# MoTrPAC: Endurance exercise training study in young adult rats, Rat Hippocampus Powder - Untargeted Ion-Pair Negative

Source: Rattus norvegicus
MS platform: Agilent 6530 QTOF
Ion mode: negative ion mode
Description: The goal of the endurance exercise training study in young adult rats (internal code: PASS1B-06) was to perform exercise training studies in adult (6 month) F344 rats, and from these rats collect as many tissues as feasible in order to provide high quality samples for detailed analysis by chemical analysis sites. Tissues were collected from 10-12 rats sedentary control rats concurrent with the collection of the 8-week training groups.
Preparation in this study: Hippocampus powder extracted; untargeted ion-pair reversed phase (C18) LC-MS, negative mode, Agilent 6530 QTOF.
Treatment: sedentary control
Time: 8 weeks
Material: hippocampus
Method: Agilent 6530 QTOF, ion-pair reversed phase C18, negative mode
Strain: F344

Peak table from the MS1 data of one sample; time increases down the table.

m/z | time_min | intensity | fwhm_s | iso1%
316.920 | 13.46 | 2.5e3 | 16 | -
709.039 | 13.46 | 2.3e3 | 42 | -
861.050 | 13.46 | 2.0e3 | 24 | -
919.056 | 13.46 | 1.9e3 | 37 | -
909.054 | 13.46 | 1.7e3 | 19 | -
887.051 | 13.46 | 1.7e3 | 41 | -
917.049 | 13.46 | 1.4e3 | 16 | -
933.065 | 13.46 | 1.3e3 | 12 | -
449.170 | 13.46 | 1.3e3 | 4 | -
617.020 | 13.46 | 1.2e3 | 8 | -
555.353 | 13.47 | 2.8e3 | 6 | 47
773.045 | 13.47 | 2.3e3 | 29 | -
891.051 | 13.47 | 1.9e3 | 26 | -
784.045 | 13.47 | 1.8e3 | 8 | -
881.062 | 13.47 | 1.7e3 | 34 | -
905.053 | 13.47 | 1.4e3 | 20 | -
730.052 | 13.47 | 1.4e3 | 14 | -
927.054 | 13.47 | 1.3e3 | 27 | -
650.030 | 13.47 | 1.2e3 | 10 | -
745.036 | 13.49 | 2.7e3 | 40 | -
657.031 | 13.49 | 2.6e3 | 24 | -
721.039 | 13.49 | 2.3e3 | 43 | -
707.040 | 13.49 | 2.2e3 | 47 | -
665.035 | 13.49 | 2.2e3 | 40 | -
855.042 | 13.49 | 2.1e3 | 10 | -
883.056 | 13.49 | 1.9e3 | 22 | -
619.026 | 13.49 | 1.9e3 | 38 | -
899.055 | 13.49 | 1.8e3 | 29 | -
645.026 | 13.49 | 1.8e3 | 29 | -
611.023 | 13.49 | 1.7e3 | 13 | -
627.030 | 13.49 | 1.6e3 | 34 | -
595.029 | 13.49 | 1.6e3 | 41 | -
790.033 | 13.49 | 1.4e3 | 16 | -
941.058 | 13.49 | 1.3e3 | 27 | -
842.046 | 13.49 | 1.3e3 | 16 | -
886.061 | 13.49 | 1.0e3 | 16 | -
894.060 | 13.49 | 9.5e2 | 13 | -
741.042 | 13.51 | 2.6e3 | 50 | -
659.032 | 13.51 | 2.0e3 | 15 | -
661.032 | 13.51 | 2.0e3 | 24 | -
651.027 | 13.51 | 1.8e3 | 43 | -
889.056 | 13.51 | 1.8e3 | 16 | -
593.025 | 13.51 | 1.7e3 | 46 | -
781.040 | 13.51 | 1.7e3 | 19 | -
579.026 | 13.51 | 1.6e3 | 15 | -
750.042 | 13.51 | 1.6e3 | 6 | -
760.035 | 13.51 | 1.5e3 | 4 | -
595.018 | 13.51 | 1.3e3 | 16 | -
895.052 | 13.51 | 1.3e3 | 28 | -
698.038 | 13.51 | 1.3e3 | 11 | -
656.053 | 13.51 | 1.1e3 | 4 | -
768.044 | 13.51 | 1.1e3 | 16 | -
571.010 | 13.51 | 1.1e3 | 12 | -
852.043 | 13.51 | 1.1e3 | 13 | -
910.055 | 13.51 | 1.0e3 | 12 | -
803.048 | 13.52 | 2.6e3 | 31 | -
695.033 | 13.52 | 2.2e3 | 38 | -
851.051 | 13.52 | 2.0e3 | 25 | -
865.062 | 13.52 | 2.0e3 | 32 | -
647.031 | 13.52 | 1.7e3 | 16 | -
635.027 | 13.52 | 1.7e3 | 43 | -
774.053 | 13.52 | 1.5e3 | 29 | -
814.045 | 13.52 | 1.5e3 | 14 | -
676.037 | 13.52 | 1.5e3 | 6 | -
903.060 | 13.52 | 1.5e3 | 22 | -
621.026 | 13.52 | 1.3e3 | 20 | -
907.069 | 13.52 | 1.3e3 | 15 | -
786.059 | 13.52 | 1.2e3 | 7 | -
569.016 | 13.52 | 1.2e3 | 11 | -
668.045 | 13.52 | 1.0e3 | 13 | -
916.055 | 13.52 | 9.7e2 | 8 | -
753.039 | 13.54 | 2.8e3 | 40 | -
823.049 | 13.54 | 2.7e3 | 35 | -
779.044 | 13.54 | 2.6e3 | 36 | -
765.040 | 13.54 | 2.5e3 | 37 | -
757.043 | 13.54 | 2.5e3 | 43 | -
763.041 | 13.54 | 2.4e3 | 18 | -
817.057 | 13.54 | 2.4e3 | 18 | -
735.039 | 13.54 | 2.3e3 | 48 | -
713.038 | 13.54 | 2.3e3 | 8 | -
819.047 | 13.54 | 2.3e3 | 34 | -
849.058 | 13.54 | 2.2e3 | 37 | -
663.032 | 13.54 | 2.1e3 | 48 | -
691.033 | 13.54 | 2.1e3 | 7 | -
831.054 | 13.54 | 2.0e3 | 35 | -
749.045 | 13.54 | 2.0e3 | 55 | -
671.038 | 13.54 | 1.9e3 | 44 | -
629.029 | 13.54 | 1.9e3 | 25 | -
653.032 | 13.54 | 1.7e3 | 12 | -
597.023 | 13.54 | 1.6e3 | 13 | 42
605.015 | 13.54 | 1.6e3 | 22 | -
623.020 | 13.54 | 1.6e3 | 13 | -
905.065 | 13.54 | 1.5e3 | 19 | -
756.049 | 13.54 | 1.5e3 | 23 | -
800.049 | 13.54 | 1.4e3 | 19 | -
929.057 | 13.54 | 1.4e3 | 40 | 72
642.048 | 13.54 | 1.4e3 | 18 | -
551.027 | 13.54 | 1.3e3 | 15 | -
587.021 | 13.54 | 1.3e3 | 11 | -
921.068 | 13.54 | 1.2e3 | 14 | -
686.044 | 13.54 | 1.1e3 | 9 | -
912.062 | 13.54 | 1.1e3 | 13 | -
771.045 | 13.56 | 2.5e3 | 42 | 65
759.041 | 13.56 | 2.5e3 | 27 | -
825.052 | 13.56 | 2.5e3 | 21 | -
767.048 | 13.56 | 2.4e3 | 35 | -
731.035 | 13.56 | 2.3e3 | 31 | -
727.037 | 13.56 | 2.3e3 | 19 | 66
801.047 | 13.56 | 2.3e3 | 42 | -
821.049 | 13.56 | 2.3e3 | 44 | 61
811.047 | 13.56 | 2.3e3 | 42 | 57
701.035 | 13.56 | 2.2e3 | 10 | -
697.041 | 13.56 | 2.2e3 | 12 | -
693.039 | 13.56 | 2.0e3 | 44 | -
857.046 | 13.56 | 1.9e3 | 24 | -
699.030 | 13.56 | 1.8e3 | 7 | -
703.051 | 13.56 | 1.8e3 | 11 | -
869.063 | 13.56 | 1.7e3 | 29 | -
828.053 | 13.56 | 1.7e3 | 23 | -
617.023 | 13.56 | 1.6e3 | 19 | -
641.035 | 13.56 | 1.6e3 | 18 | -
603.022 | 13.56 | 1.5e3 | 5 | -
708.034 | 13.56 | 1.5e3 | 25 | -
748.063 | 13.56 | 1.5e3 | 7 | -
680.038 | 13.56 | 1.4e3 | 42 | -
957.049 | 13.56 | 1.4e3 | 31 | -
581.031 | 13.56 | 1.3e3 | 32 | -
684.044 | 13.56 | 1.3e3 | 10 | -
402.297 | 13.56 | 1.3e3 | 44 | -
660.043 | 13.56 | 1.2e3 | 29 | -
874.064 | 13.56 | 1.1e3 | 6 | -
614.029 | 13.56 | 1.0e3 | 19 | -
971.059 | 13.56 | 9.8e2 | 13 | -
928.050 | 13.56 | 9.5e2 | 16 | -
787.046 | 13.57 | 3.0e3 | 38 | 52
793.047 | 13.57 | 2.5e3 | 18 | -
637.019 | 13.57 | 2.5e3 | 19 | -
747.045 | 13.57 | 2.4e3 | 23 | -
633.031 | 13.57 | 2.2e3 | 19 | -
833.052 | 13.57 | 2.1e3 | 36 | -
835.044 | 13.57 | 2.1e3 | 22 | 76
761.037 | 13.57 | 2.1e3 | 10 | -
679.035 | 13.57 | 2.0e3 | 19 | -
717.039 | 13.57 | 1.9e3 | 44 | -
532.112 | 13.57 | 1.9e3 | 8 | -
632.024 | 13.57 | 1.3e3 | 26 | -
577.023 | 13.57 | 1.3e3 | 17 | -
852.064 | 13.57 | 1.3e3 | 11 | -
744.053 | 13.57 | 1.3e3 | 6 | -
945.066 | 13.57 | 1.2e3 | 23 | -
734.045 | 13.57 | 1.2e3 | 15 | -
934.067 | 13.57 | 1.1e3 | 12 | -
513.992 | 13.57 | 1.1e3 | 12 | -
882.054 | 13.57 | 1.1e3 | 11 | -
715.037 | 13.59 | 2.8e3 | 40 | -
753.048 | 13.59 | 2.6e3 | 37 | -
829.053 | 13.59 | 2.4e3 | 30 | -
675.030 | 13.59 | 2.3e3 | 25 | -
755.038 | 13.59 | 2.3e3 | 24 | -
685.036 | 13.59 | 2.2e3 | 26 | -
702.057 | 13.59 | 1.8e3 | 7 | -
742.048 | 13.59 | 1.7e3 | 19 | -
871.053 | 13.59 | 1.6e3 | 35 | -
625.026 | 13.59 | 1.5e3 | 19 | -
762.055 | 13.59 | 1.3e3 | 5 | -
884.066 | 13.59 | 1.3e3 | 16 | -
915.061 | 13.59 | 1.3e3 | 28 | -
644.027 | 13.59 | 1.1e3 | 16 | -
100.934 | 13.59 | 1.1e3 | 17 | -
769.039 | 13.61 | 2.5e3 | 12 | -
781.048 | 13.61 | 2.2e3 | 11 | 73
813.049 | 13.61 | 2.1e3 | 21 | -
875.055 | 13.61 | 2.0e3 | 16 | -
837.055 | 13.61 | 2.0e3 | 8 | -
510.129 | 13.61 | 2.0e3 | 7 | -
847.054 | 13.61 | 1.9e3 | 23 | -
863.054 | 13.61 | 1.9e3 | 37 | -
895.064 | 13.61 | 1.8e3 | 37 | -
639.026 | 13.61 | 1.7e3 | 13 | 63
887.064 | 13.61 | 1.7e3 | 26 | -
844.056 | 13.61 | 1.2e3 | 22 | -
854.066 | 13.61 | 1.2e3 | 8 | -
939.062 | 13.61 | 1.1e3 | 18 | -
729.041 | 13.62 | 2.6e3 | 36 | -
775.048 | 13.62 | 2.6e3 | 14 | -
789.046 | 13.62 | 2.6e3 | 22 | -
751.042 | 13.62 | 2.4e3 | 33 | -
723.032 | 13.62 | 2.2e3 | 19 | 70
759.041 | 13.62 | 2.2e3 | 20 | -
785.049 | 13.62 | 2.2e3 | 35 | 78
713.028 | 13.62 | 2.2e3 | 24 | -
711.032 | 13.62 | 2.1e3 | 30 | -
681.025 | 13.62 | 2.0e3 | 5 | -
689.040 | 13.62 | 2.0e3 | 10 | -
885.061 | 13.62 | 1.8e3 | 19 | -
867.056 | 13.62 | 1.6e3 | 21 | -
726.037 | 13.62 | 1.6e3 | 17 | -
820.057 | 13.62 | 1.5e3 | 34 | -
911.055 | 13.62 | 1.4e3 | 14 | -
656.037 | 13.62 | 1.1e3 | 12 | -
